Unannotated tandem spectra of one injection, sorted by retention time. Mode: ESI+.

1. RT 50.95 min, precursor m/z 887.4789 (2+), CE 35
+++, above 33% of base peak: 743.5013	785.5731	1031.5190	1032.5824
++, 8-33%: 742.8453	744.4380	777.0571	821.4570	869.9193	953.6787	1241.5703	1242.8364	1354.6085	1355.5938	1482.6725
+, below 8%: 677.9527	726.6891	741.9985	780.7162	822.5079	1055.1489	1483.6339

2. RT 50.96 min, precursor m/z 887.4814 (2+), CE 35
+++, above 33% of base peak: 743.4852	785.5317	1031.5044	1354.6879
++, 8-33%: 677.8797	741.9811	776.6312	780.5120	821.4977	869.6544	1241.6091	1482.6428
+, below 8%: 767.5637	953.4995	1066.6440	1203.5742	1430.8715

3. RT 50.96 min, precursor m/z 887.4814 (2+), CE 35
+++, above 33% of base peak: 743.4614	744.5383	786.2717	1031.5856	1032.5129
++, 8-33%: 420.3140	742.3394	771.8532	777.1960	785.5024	821.2463	830.8972	869.7806	870.6065	954.6567	1033.6707	1186.0366	1241.7736	1242.7878	1354.7997	1355.7697	1483.8048

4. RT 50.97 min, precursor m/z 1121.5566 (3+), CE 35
+++, above 33% of base peak: 1881.7786	1946.2687	1950.0223	1953.6561	1960.5780	1968.7633	1984.8806	1989.7919
++, 8-33%: 1077.8182	1470.7543	1552.4347	1801.3407	1921.5271	1926.8342	1927.9303	1943.1213	1948.3948	1961.8258	1965.1658	1976.4806	1977.5701	1996.7614

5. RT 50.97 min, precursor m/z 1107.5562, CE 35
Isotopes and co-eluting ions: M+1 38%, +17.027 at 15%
+++, above 33% of base peak: 624.3347	727.0037	762.0336	841.7169	904.1461	1002.8820	1021.1993	1032.3647	1055.1837	1065.8516	1082.2590
++, 8-33%: 504.0433	541.2749	613.1323	622.4052	695.3802	898.4211	943.3711	945.1390	972.5812	992.6456	1034.5033

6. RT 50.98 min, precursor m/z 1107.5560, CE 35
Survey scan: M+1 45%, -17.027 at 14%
+++, above 33% of base peak: 722.8933	978.8796	1082.7876	1093.1226	1098.1194
++, 8-33%: 807.1836	879.7262	1086.8949
+, below 8%: 980.7690

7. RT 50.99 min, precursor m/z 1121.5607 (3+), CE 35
+++, above 33% of base peak: 1955.0065
++, 8-33%: 1552.4056	1936.4598	1944.9143	1949.5343	1967.0105	1970.7142	1976.5533	1981.4353	1985.2034
+, below 8%: 930.3727	1035.2896	1077.9197	1470.6925	1836.6066	1899.5784	1946.8561	1973.3207	1982.3951

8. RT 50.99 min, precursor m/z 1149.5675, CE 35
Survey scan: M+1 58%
+++, above 33% of base peak: 638.2483	659.4444	683.4773	813.2180	962.6600	1057.1565	1067.3901	1100.8368	1128.6892	1132.3640
++, 8-33%: 627.1606	762.1077	809.6797	834.7345	981.6268	996.6880	1033.3889	1035.4348	1073.8113	1087.4392

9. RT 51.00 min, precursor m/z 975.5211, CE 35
+++, above 33% of base peak: 541.6520	549.0623	615.3088	624.3569	771.2813	812.9105	842.2291	874.5876	909.9726	924.6877	942.2366	954.0967	959.2668	960.4265	964.2361
++, 8-33%: 322.8179	512.5269	632.8234	817.6397	943.4418	944.8760	957.3555

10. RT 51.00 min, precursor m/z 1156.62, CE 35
+++, above 33% of base peak: 1126.4348
++, 8-33%: 457.2774	617.2992	712.3658	883.1434	910.2881	923.6725	931.2010	998.3856	1025.6758	1041.1323	1098.7874	1138.5925
+, below 8%: 413.4461	510.4846	714.6098	882.2942	956.3240	989.1472	1027.5758	1055.9791	1097.0696

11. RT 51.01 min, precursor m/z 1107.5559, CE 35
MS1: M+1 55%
+++, above 33% of base peak: 454.9333	615.5728	780.4315	869.0254	1021.8259	1037.9614	1081.7319	1084.7936	1085.6775	1089.3862
++, 8-33%: 727.6545	797.7926	816.2883	833.5813	870.5037	879.0767	943.4935	947.6115	960.9503	967.8425	1027.6206	1093.9773

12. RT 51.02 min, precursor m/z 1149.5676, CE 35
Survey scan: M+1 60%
+++, above 33% of base peak: 550.5942	1135.3279
++, 8-33%: 479.4570	615.5160	636.0111	932.7776	1084.1670
+, below 8%: 714.5731

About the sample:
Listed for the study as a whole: food metagenome, blank sample
Instrument: LTQ-FT (Thermo Fisher Scientific)
Sample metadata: food: Pork hum; organism: food metagenome
Title: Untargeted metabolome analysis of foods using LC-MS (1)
